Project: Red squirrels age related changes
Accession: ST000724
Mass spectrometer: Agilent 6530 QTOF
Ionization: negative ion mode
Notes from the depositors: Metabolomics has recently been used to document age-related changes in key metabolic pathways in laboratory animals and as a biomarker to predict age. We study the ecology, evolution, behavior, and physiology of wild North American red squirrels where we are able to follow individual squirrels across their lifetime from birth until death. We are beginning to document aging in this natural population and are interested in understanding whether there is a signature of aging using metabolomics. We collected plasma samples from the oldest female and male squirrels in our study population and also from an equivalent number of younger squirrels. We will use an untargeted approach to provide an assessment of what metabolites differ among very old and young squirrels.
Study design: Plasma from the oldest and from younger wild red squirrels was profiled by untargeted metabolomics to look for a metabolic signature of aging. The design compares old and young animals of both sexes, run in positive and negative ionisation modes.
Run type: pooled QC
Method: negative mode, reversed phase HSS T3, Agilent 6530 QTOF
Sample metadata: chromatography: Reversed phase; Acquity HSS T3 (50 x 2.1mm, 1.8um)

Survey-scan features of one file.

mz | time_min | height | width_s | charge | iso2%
281.863 | 18.49 | 1.5e3 | 11 | - | -
233.862 | 18.50 | 1.9e3 | 25 | - | -
221.843 | 18.50 | 1.5e3 | 71 | - | -
361.190 | 18.51 | 2.7e3 | 4 | 1 | -
345.189 | 18.51 | 1.9e3 | 6 | - | -
627.375 | 18.52 | 1.9e3 | 5 | - | -
361.186 | 18.54 | 2.2e3 | 4 | - | -
201.889 | 18.54 | 2.0e3 | 41 | - | -
491.227 | 18.54 | 3.7e3 | 6 | 1 | -
650.260 | 18.54 | 3.7e3 | 13 | - | -
574.241 | 18.54 | 2.8e3 | 12 | - | -
319.963 | 18.54 | 1.3e3 | 6 | - | -
561.233 | 18.55 | 4.8e3 | 5 | 1 | 11
402.286 | 18.55 | 2.6e3 | 6 | 1 | -
300.200 | 18.56 | 3.0e3 | 5 | 1 | -
651.277 | 18.56 | 1.3e3 | 4 | - | -
459.203 | 18.58 | 3.4e3 | 4 | 1 | -
134.893 | 18.58 | 2.9e3 | 59 | - | -
571.178 | 18.58 | 2.0e3 | 6 | - | -
871.413 | 18.59 | 9.4e3 | 4 | 1 | 19
572.243 | 18.59 | 6.1e3 | 12 | 1 | -
972.476 | 18.59 | 5.6e3 | 5 | 1 | 27
493.163 | 18.59 | 4.1e3 | 6 | 1 | -
950.493 | 18.59 | 2.2e3 | 5 | 1 | 21
893.393 | 18.59 | 1.9e3 | 4 | 1 | -
136.893 | 18.59 | 1.3e3 | 10 | - | -
535.129 | 18.59 | 3.1e3 | 5 | 1 | -
257.819 | 18.59 | 3.1e3 | 54 | - | -
436.389 | 18.59 | 1.8e3 | 4 | - | -
164.836 | 18.59 | 1.6e3 | 15 | - | -
449.174 | 18.59 | 1.5e3 | 5 | 1 | 42
565.160 | 18.59 | 1.4e3 | 7 | - | -
644.243 | 18.60 | 2.6e3 | 12 | - | -
413.218 | 18.60 | 1.6e3 | 5 | 1 | -
409.187 | 18.61 | 2.7e3 | 6 | 1 | -
229.180 | 18.61 | 1.6e3 | 5 | - | -
495.161 | 18.61 | 1.5e3 | 6 | - | -
614.210 | 18.61 | 1.3e3 | 11 | - | -
283.110 | 18.62 | 1.3e3 | 8 | - | -
215.869 | 18.63 | 2.8e3 | 57 | - | -
267.114 | 18.63 | 2.3e3 | 10 | 1 | -
170.870 | 18.63 | 1.5e3 | 33 | - | -
637.359 | 18.64 | 1.9e3 | 5 | 1 | 17
259.817 | 18.64 | 1.4e3 | 30 | - | -
645.239 | 18.64 | 1.4e3 | 13 | - | -
265.852 | 18.64 | 2.1e3 | 43 | - | -
217.865 | 18.64 | 2.1e3 | 39 | - | -
125.873 | 18.64 | 1.4e3 | 37 | - | -
651.336 | 18.65 | 3.7e3 | 6 | 1 | -
219.848 | 18.65 | 2.5e3 | 48 | - | -
640.230 | 18.65 | 1.7e3 | 14 | - | -
267.849 | 18.65 | 1.3e3 | 29 | - | -
235.858 | 18.69 | 1.3e3 | 18 | - | -
279.867 | 18.70 | 1.8e3 | 42 | - | -
313.238 | 18.70 | 1.3e3 | 5 | - | -
496.241 | 18.71 | 1.3e3 | 4 | - | -
419.228 | 18.75 | 1.7e3 | 5 | 1 | -
541.337 | 18.76 | 3.3e3 | 4 | 1 | -
345.191 | 18.76 | 2.5e3 | 7 | - | -
321.078 | 18.77 | 4.5e3 | 5 | 1 | -
504.252 | 18.77 | 1.4e3 | 8 | 1 | -
468.275 | 18.78 | 2.0e3 | 6 | - | -
695.294 | 18.79 | 1.6e3 | 10 | 1 | -
695.286 | 18.79 | 1.6e3 | 7 | 1 | -
513.272 | 18.80 | 1.9e3 | 6 | - | -
174.956 | 18.81 | 7.8e3 | 746 | 1 | -
497.276 | 18.82 | 5.8e3 | 5 | 1 | 22
288.623 | 18.82 | 1.5e3 | 6 | - | -
411.204 | 18.85 | 2.5e3 | 6 | 1 | -
327.217 | 18.85 | 2.4e3 | 6 | 1 | -
475.286 | 18.86 | 2.3e3 | 5 | 1 | -
333.206 | 18.86 | 2.2e3 | 5 | 1 | -
102.956 | 18.89 | 2.4e3 | 103 | - | -
627.374 | 18.89 | 4.2e3 | 5 | 1 | -
248.961 | 18.91 | 1.5e3 | 52 | - | -
635.342 | 18.93 | 1.8e3 | 8 | - | -
331.250 | 18.97 | 3.2e3 | 5 | 1 | -
257.175 | 18.98 | 1.4e3 | 7 | - | -
646.342 | 18.99 | 1.7e3 | 5 | - | -
255.160 | 18.99 | 6.5e3 | 5 | 1 | -
211.170 | 19.00 | 3.5e3 | 6 | 1 | -
329.233 | 19.01 | 4.9e3 | 5 | 1 | -
266.103 | 19.02 | 2.7e3 | 5 | - | -
475.286 | 19.02 | 1.9e3 | 4 | - | -
146.936 | 19.03 | 1.5e3 | 53 | - | -
639.374 | 19.04 | 2.0e3 | 5 | 1 | -
134.865 | 19.05 | 1.5e3 | 10 | - | -
351.252 | 19.06 | 2.0e3 | 4 | 1 | -
531.310 | 19.07 | 4.7e3 | 5 | 1 | 43
515.235 | 19.07 | 3.3e3 | 5 | 1 | -
145.928 | 19.07 | 1.4e3 | 138 | - | -
242.946 | 19.08 | 1.8e3 | 25 | - | -
413.218 | 19.09 | 7.5e3 | 6 | 1 | -
241.180 | 19.09 | 1.6e3 | 7 | 1 | -
333.205 | 19.11 | 1.3e3 | 3 | - | -
242.947 | 19.12 | 1.7e3 | 11 | - | -
271.835 | 19.13 | 1.3e3 | 21 | - | -
628.312 | 19.14 | 1.4e3 | 4 | 1 | -
509.275 | 19.16 | 1.7e3 | 7 | - | -
495.261 | 19.16 | 1.3e3 | 9 | - | -
395.206 | 19.19 | 4.2e3 | 7 | 1 | -
395.209 | 19.19 | 4.6e3 | 7 | 1 | -
610.268 | 19.20 | 2.4e3 | 6 | - | -
387.287 | 19.22 | 2.1e3 | 5 | 1 | -
134.865 | 19.24 | 1.6e3 | 3 | - | -
657.313 | 19.25 | 3.8e3 | 8 | 1 | 13
493.245 | 19.25 | 2.4e3 | 9 | 1 | -
329.233 | 19.28 | 7.8e3 | 5 | 1 | -
180.973 | 19.28 | 2.9e3 | 304 | - | -
435.203 | 19.28 | 2.6e3 | 6 | 1 | -
242.948 | 19.28 | 1.8e3 | 12 | - | -
221.946 | 19.29 | 3.3e3 | 313 | - | -
239.067 | 19.29 | 3.1e3 | 5 | 1 | -
439.196 | 19.29 | 1.9e3 | 5 | 1 | -
178.976 | 19.32 | 1.8e3 | 80 | - | -
315.199 | 19.32 | 1.4e3 | 4 | - | -
175.020 | 19.33 | 1.3e3 | 9 | - | -
527.287 | 19.34 | 1.9e3 | 5 | - | -
335.222 | 19.34 | 1.5e3 | 6 | 1 | -
257.175 | 19.35 | 4.7e3 | 5 | 1 | -
445.245 | 19.35 | 1.4e3 | 7 | 1 | -
471.243 | 19.39 | 3.3e3 | 18 | 1 | -
452.277 | 19.39 | 2.4e3 | 5 | 1 | -
484.289 | 19.39 | 2.6e3 | 5 | 1 | -
854.528 | 19.40 | 1.8e3 | 4 | 1 | -
473.195 | 19.42 | 9.1e3 | 5 | - | -
399.202 | 19.42 | 5.3e3 | 9 | 1 | -
495.178 | 19.42 | 4.1e3 | 6 | 1 | 36
573.192 | 19.42 | 2.5e3 | 6 | 1 | -
567.175 | 19.42 | 1.7e3 | 6 | - | -
875.442 | 19.43 | 6.6e3 | 4 | 1 | -
475.194 | 19.43 | 3.5e3 | 5 | - | -
537.143 | 19.43 | 3.1e3 | 6 | 1 | 24
241.181 | 19.43 | 1.8e3 | 6 | - | -
897.426 | 19.43 | 1.7e3 | 4 | 1 | -
551.323 | 19.46 | 2.5e3 | 5 | - | -
409.166 | 19.46 | 1.9e3 | 5 | - | -
315.197 | 19.47 | 4.2e3 | 5 | 1 | -
333.207 | 19.49 | 4.7e3 | 5 | 1 | -
628.316 | 19.51 | 1.4e3 | 5 | - | -
630.327 | 19.54 | 1.9e3 | 5 | 1 | -
627.374 | 19.54 | 1.3e3 | 5 | - | -
129.936 | 19.54 | 1.6e3 | 81 | - | -
625.358 | 19.55 | 2.3e3 | 6 | 1 | -
219.847 | 19.55 | 1.3e3 | 15 | - | -
546.297 | 19.56 | 1.3e3 | 4 | - | -
556.326 | 19.57 | 5.9e3 | 5 | 1 | 7
134.864 | 19.57 | 1.6e3 | 13 | - | -
313.237 | 19.57 | 1.4e3 | 7 | - | -
242.947 | 19.58 | 1.9e3 | 29 | - | -
335.222 | 19.59 | 4.9e3 | 5 | 1 | -
637.359 | 19.60 | 2.4e3 | 5 | 1 | 16
215.165 | 19.61 | 5.2e3 | 5 | 1 | -
498.289 | 19.61 | 1.5e3 | 10 | - | -
301.202 | 19.62 | 1.6e3 | 5 | - | -
509.275 | 19.63 | 1.4e3 | 9 | 1 | -
657.313 | 19.69 | 1.8e3 | 9 | 1 | -
312.225 | 19.71 | 2.8e3 | 5 | - | -
317.211 | 19.74 | 2.2e3 | 4 | - | -
359.207 | 19.74 | 2.0e3 | 7 | 1 | -
604.326 | 19.74 | 3.2e3 | 5 | 1 | 15
637.358 | 19.75 | 1.4e3 | 7 | 1 | -
523.326 | 19.78 | 2.3e3 | 5 | 1 | -
375.202 | 19.79 | 9.4e3 | 7 | 1 | -
243.196 | 19.79 | 4.7e3 | 5 | 1 | -
175.022 | 19.80 | 2.1e3 | 19 | - | -
479.190 | 19.81 | 2.1e3 | 6 | - | -
497.279 | 19.82 | 1.7e3 | 6 | 1 | -
313.238 | 19.84 | 2.6e3 | 9 | 1 | -
395.208 | 19.85 | 4.5e3 | 7 | 1 | -
233.154 | 19.85 | 4.2e3 | 5 | 1 | -
239.164 | 19.86 | 8.9e3 | 5 | 1 | -
237.149 | 19.86 | 4.6e3 | 4 | 1 | -
417.322 | 19.86 | 1.3e3 | 4 | - | -
351.087 | 19.87 | 5.7e3 | 5 | 1 | -
371.208 | 19.87 | 2.5e3 | 6 | 1 | -
371.206 | 19.88 | 2.1e3 | 4 | 1 | -
604.328 | 19.89 | 3.4e3 | 5 | 1 | -
639.375 | 19.91 | 2.0e3 | 6 | 1 | -
281.175 | 19.91 | 1.6e3 | 7 | 1 | -
527.286 | 19.91 | 1.3e3 | 4 | - | -
242.950 | 19.92 | 1.7e3 | 6 | - | -
288.619 | 19.94 | 1.8e3 | 52 | 1 | -
267.196 | 19.94 | 1.3e3 | 5 | - | -
359.208 | 19.95 | 2.5e3 | 5 | 1 | -
621.364 | 19.97 | 5.1e3 | 5 | 1 | -
101.934 | 19.97 | 1.5e3 | 6 | - | -
277.180 | 19.98 | 7.8e3 | 5 | 1 | -
229.180 | 19.99 | 1.3e3 | 5 | - | -
117.929 | 20.00 | 1.6e3 | 59 | - | -
415.195 | 20.01 | 6.5e3 | 5 | 1 | -
405.167 | 20.01 | 2.2e3 | 5 | - | -
827.552 | 20.02 | 7.1e3 | 4 | 1 | 19
604.203 | 20.02 | 3.4e3 | 6 | 1 | 67
164.926 | 20.02 | 2.3e3 | 107 | - | -
651.484 | 20.02 | 2.2e3 | 4 | 1 | -
542.334 | 20.02 | 2.1e3 | 6 | 1 | -
110.977 | 20.02 | 1.7e3 | 115 | - | -
300.067 | 20.02 | 1.4e3 | 5 | - | -
611.292 | 20.03 | 2.1e3 | 5 | 1 | 29
624.261 | 20.03 | 1.7e3 | 6 | 1 | -
383.186 | 20.03 | 1.5e3 | 6 | - | -
640.179 | 20.03 | 1.4e3 | 6 | 1 | 95
483.242 | 20.04 | 2.7e3 | 17 | - | -
241.180 | 20.04 | 1.3e3 | 6 | - | -
163.897 | 20.09 | 2.4e3 | 136 | - | -
237.149 | 20.10 | 3.7e3 | 5 | 1 | -
248.961 | 20.13 | 1.5e3 | 40 | - | -
371.206 | 20.13 | 1.4e3 | 7 | - | -
309.206 | 20.14 | 2.4e3 | 5 | - | -
271.835 | 20.14 | 1.3e3 | 15 | - | -
257.819 | 20.14 | 1.7e3 | 17 | - | -
269.839 | 20.14 | 1.3e3 | 16 | - | -
279.866 | 20.14 | 1.3e3 | 17 | - | -
430.317 | 20.15 | 2.6e3 | 6 | 1 | -
265.853 | 20.15 | 1.4e3 | 17 | - | -
269.842 | 20.16 | 1.3e3 | 5 | - | -
119.908 | 20.18 | 1.9e3 | 57 | - | -
437.219 | 20.18 | 1.7e3 | 5 | - | -
257.176 | 20.20 | 1.8e3 | 6 | - | -
215.870 | 20.20 | 1.7e3 | 13 | - | -
144.923 | 20.20 | 5.0e3 | 108 | - | -
255.822 | 20.20 | 1.7e3 | 14 | - | -
566.277 | 20.21 | 4.1e3 | 12 | - | -
125.873 | 20.21 | 1.3e3 | 13 | - | -
173.926 | 20.22 | 1.9e3 | 109 | - | -
277.145 | 20.23 | 5.6e3 | 4 | 1 | -
391.285 | 20.23 | 3.7e3 | 5 | - | -
219.850 | 20.23 | 1.4e3 | 2 | - | -
379.212 | 20.25 | 1.4e3 | 3 | - | -
269.176 | 20.25 | 1.3e3 | 4 | - | -
201.889 | 20.25 | 1.7e3 | 19 | - | -
288.620 | 20.25 | 1.7e3 | 13 | 2 | -
501.288 | 20.25 | 1.6e3 | 14 | - | -
471.259 | 20.29 | 3.6e3 | 5 | 1 | -
243.196 | 20.30 | 2.6e3 | 5 | - | -
267.196 | 20.30 | 1.9e3 | 8 | - | -
248.960 | 20.31 | 1.6e3 | 22 | - | -
215.165 | 20.33 | 2.2e3 | 6 | 1 | -
413.218 | 20.35 | 6.1e3 | 7 | 1 | 8
401.233 | 20.35 | 1.8e3 | 5 | - | -
497.275 | 20.35 | 4.6e3 | 6 | - | -
637.359 | 20.35 | 1.4e3 | 7 | 1 | -
283.191 | 20.36 | 1.7e3 | 6 | - | -
397.222 | 20.39 | 3.3e3 | 6 | 1 | -
447.259 | 20.39 | 2.9e3 | 5 | 1 | -
381.226 | 20.39 | 2.5e3 | 5 | 1 | -
349.215 | 20.40 | 4.2e3 | 6 | 1 | 41
485.148 | 20.40 | 2.1e3 | 5 | 1 | -
678.369 | 20.40 | 1.9e3 | 7 | - | -
771.451 | 20.41 | 3.4e3 | 4 | 1 | -
421.201 | 20.41 | 3.3e3 | 5 | 1 | 38
453.211 | 20.42 | 7.6e3 | 5 | 1 | -
443.183 | 20.42 | 3.0e3 | 5 | 1 | 28
449.215 | 20.42 | 1.8e3 | 6 | 1 | -
521.199 | 20.42 | 1.5e3 | 5 | 1 | -
271.191 | 20.43 | 4.5e3 | 5 | 1 | -
609.363 | 20.43 | 1.4e3 | 16 | 1 | -
481.281 | 20.44 | 2.5e3 | 7 | 1 | -
257.131 | 20.45 | 1.8e3 | 5 | - | -
136.892 | 20.47 | 1.6e3 | 47 | - | -
239.165 | 20.48 | 4.4e3 | 5 | 1 | -
475.306 | 20.51 | 4.8e3 | 5 | 1 | 12
809.433 | 20.51 | 2.3e3 | 5 | 1 | 18
465.211 | 20.53 | 9.2e3 | 5 | 1 | 6
433.201 | 20.53 | 2.9e3 | 5 | - | -
795.453 | 20.53 | 1.9e3 | 3 | 1 | -
527.180 | 20.53 | 1.4e3 | 4 | - | -
455.184 | 20.54 | 3.3e3 | 5 | 1 | 33
279.197 | 20.54 | 2.1e3 | 5 | - | -
533.201 | 20.54 | 1.9e3 | 5 | 1 | -
596.286 | 20.55 | 2.1e3 | 5 | 1 | -
205.840 | 20.55 | 1.7e3 | 9 | - | -
207.836 | 20.55 | 1.7e3 | 9 | - | -
497.149 | 20.55 | 1.3e3 | 5 | - | -
311.222 | 20.55 | 3.4e3 | 6 | 1 | -
485.260 | 20.55 | 2.3e3 | 11 | 1 | -
163.897 | 20.56 | 2.1e3 | 11 | - | -
627.374 | 20.56 | 1.5e3 | 5 | 1 | -
453.285 | 20.60 | 4.7e3 | 4 | 1 | -
667.407 | 20.60 | 3.5e3 | 5 | 1 | 10
443.256 | 20.60 | 2.7e3 | 4 | - | -
475.272 | 20.60 | 2.0e3 | 3 | - | -
651.375 | 20.60 | 2.5e3 | 5 | 1 | -
623.381 | 20.61 | 3.5e3 | 5 | 1 | -
389.217 | 20.62 | 6.2e3 | 5 | 1 | -
431.337 | 20.62 | 2.1e3 | 4 | 1 | -
317.212 | 20.63 | 2.2e3 | 6 | 1 | -
426.134 | 20.65 | 4.7e3 | 5 | 1 | -
335.223 | 20.68 | 5.7e3 | 5 | 1 | -
391.285 | 20.70 | 7.6e3 | 4 | 1 | -
315.196 | 20.70 | 1.4e3 | 4 | - | -
293.207 | 20.70 | 2.2e3 | 6 | 1 | -
207.836 | 20.73 | 1.8e3 | 9 | - | -
102.955 | 20.74 | 2.3e3 | 42 | - | -
543.167 | 20.75 | 3.4e3 | 5 | 1 | -
119.908 | 20.75 | 1.7e3 | 12 | - | -
132.868 | 20.75 | 1.4e3 | 35 | - | -
205.840 | 20.75 | 2.1e3 | 11 | - | -
242.945 | 20.76 | 1.9e3 | 25 | - | -
315.198 | 20.80 | 2.8e3 | 3 | 1 | -
441.213 | 20.80 | 2.3e3 | 4 | - | -
205.838 | 20.80 | 1.3e3 | 6 | - | -
101.935 | 20.82 | 1.8e3 | 44 | - | -
444.332 | 20.83 | 3.9e3 | 6 | - | -
257.212 | 20.83 | 2.9e3 | 5 | 1 | -
253.180 | 20.85 | 2.9e3 | 5 | - | -
269.212 | 20.87 | 2.0e3 | 10 | - | -
351.230 | 20.88 | 1.9e3 | 3 | 1 | 43
365.233 | 20.90 | 2.2e3 | 4 | - | -
429.212 | 20.90 | 1.7e3 | 5 | - | -
175.022 | 20.90 | 1.5e3 | 15 | - | -
248.960 | 20.92 | 1.9e3 | 38 | - | -
493.281 | 20.94 | 4.0e3 | 7 | 1 | 10
385.208 | 20.95 | 1.6e3 | 5 | - | -
481.273 | 20.98 | 1.8e3 | 5 | - | -
329.233 | 20.98 | 1.5e3 | 4 | - | -
498.284 | 21.00 | 1.4e3 | 5 | 1 | -
241.180 | 21.01 | 5.2e3 | 4 | 1 | -
313.235 | 21.02 | 3.9e3 | 7 | 1 | -
313.182 | 21.02 | 3.5e3 | 4 | 1 | -
163.897 | 21.02 | 1.4e3 | 14 | - | -
131.945 | 21.03 | 2.4e3 | 77 | - | -
301.158 | 21.03 | 1.7e3 | 14 | - | -
136.892 | 21.06 | 1.7e3 | 9 | - | -
537.380 | 21.06 | 1.7e3 | 5 | 1 | -
429.211 | 21.08 | 3.6e3 | 4 | 1 | -
913.480 | 21.10 | 2.3e3 | 4 | 1 | -
473.277 | 21.10 | 4.6e3 | 4 | 1 | -
134.893 | 21.10 | 3.4e3 | 110 | - | -
379.249 | 21.11 | 8.2e3 | 3 | 1 | -
968.827 | 21.16 | 2.5e3 | 3 | - | -
968.715 | 21.16 | 2.2e3 | 4 | - | -
969.046 | 21.16 | 1.5e3 | 4 | - | -
968.610 | 21.17 | 2.7e3 | 3 | - | -
968.939 | 21.17 | 2.2e3 | 4 | - | -
871.650 | 21.17 | 1.4e3 | 4 | - | -
399.238 | 21.18 | 6.9e3 | 6 | 1 | 9
381.233 | 21.20 | 1.5e3 | 4 | - | -
571.422 | 21.20 | 1.5e3 | 4 | - | -
610.305 | 21.22 | 1.7e3 | 4 | 1 | -
250.145 | 21.23 | 5.7e3 | 4 | 1 | -
317.212 | 21.23 | 2.8e3 | 5 | 1 | -
477.321 | 21.24 | 1.8e3 | 4 | 1 | -
595.383 | 21.24 | 1.5e3 | 5 | 1 | -
379.251 | 21.25 | 2.4e3 | 5 | 1 | -
376.216 | 21.25 | 1.5e3 | 6 | - | -
458.313 | 21.26 | 3.9e3 | 6 | 1 | 12
452.282 | 21.26 | 3.3e3 | 4 | 1 | -
221.947 | 21.26 | 1.3e3 | 4 | - | -
593.369 | 21.27 | 4.0e3 | 4 | 1 | -
621.363 | 21.27 | 2.0e3 | 4 | 1 | -
584.356 | 21.28 | 2.9e3 | 5 | 1 | -
488.258 | 21.28 | 2.1e3 | 4 | 1 | 43
313.236 | 21.28 | 1.7e3 | 6 | - | -
351.231 | 21.29 | 5.8e3 | 4 | 1 | 39
307.188 | 21.30 | 2.3e3 | 4 | - | -
333.207 | 21.30 | 1.8e3 | 4 | 1 | -
383.243 | 21.30 | 1.7e3 | 6 | - | -
387.311 | 21.30 | 2.2e3 | 3 | - | -
293.211 | 21.31 | 4.8e3 | 4 | 1 | -
229.181 | 21.31 | 1.4e3 | 6 | - | -
509.276 | 21.35 | 7.9e3 | 4 | 1 | -
269.212 | 21.35 | 3.6e3 | 10 | - | -
389.269 | 21.35 | 6.8e3 | 4 | 1 | -
221.946 | 21.35 | 1.5e3 | 22 | - | -
584.354 | 21.39 | 1.5e3 | 4 | 1 | -
405.264 | 21.40 | 2.3e3 | 5 | 1 | -
512.300 | 21.40 | 5.0e3 | 4 | 1 | -
536.300 | 21.41 | 1.9e3 | 4 | - | -
333.137 | 21.42 | 1.4e3 | 16 | - | -
337.235 | 21.44 | 1.3e3 | 3 | - | -
593.369 | 21.45 | 6.4e3 | 4 | 1 | -
269.212 | 21.45 | 4.3e3 | 4 | 1 | -
266.151 | 21.45 | 4.2e3 | 19 | - | -
267.195 | 21.45 | 2.7e3 | 4 | - | -
267.147 | 21.46 | 2.0e3 | 14 | - | -
339.217 | 21.46 | 2.0e3 | 9 | 1 | -
373.256 | 21.46 | 1.5e3 | 4 | - | -
132.939 | 21.46 | 1.5e3 | 4 | - | -
496.304 | 21.47 | 1.5e3 | 4 | 1 | -
242.944 | 21.48 | 1.9e3 | 36 | - | -
501.289 | 21.50 | 1.4e3 | 4 | 1 | -
319.226 | 21.50 | 1.3e3 | 8 | - | -
511.292 | 21.52 | 6.1e3 | 4 | 1 | -
174.956 | 21.52 | 6.0e3 | 37 | - | -
637.361 | 21.52 | 1.6e3 | 4 | 1 | -
283.231 | 21.52 | 1.4e3 | 7 | - | -
299.222 | 21.54 | 5.1e3 | 3 | 1 | -
387.239 | 21.54 | 3.6e3 | 4 | - | -
469.365 | 21.55 | 3.2e3 | 3 | - | -
276.160 | 21.55 | 2.6e3 | 5 | 1 | -
110.977 | 21.55 | 1.7e3 | 52 | - | -
317.210 | 21.55 | 1.3e3 | 4 | - | -
375.238 | 21.55 | 7.9e3 | 4 | - | -
276.162 | 21.55 | 2.4e3 | 5 | 1 | -
180.973 | 21.55 | 1.9e3 | 38 | - | -
383.188 | 21.55 | 1.6e3 | 4 | - | -
957.971 | 21.55 | 1.5e3 | 40 | - | -
269.213 | 21.56 | 4.6e3 | 4 | 1 | -
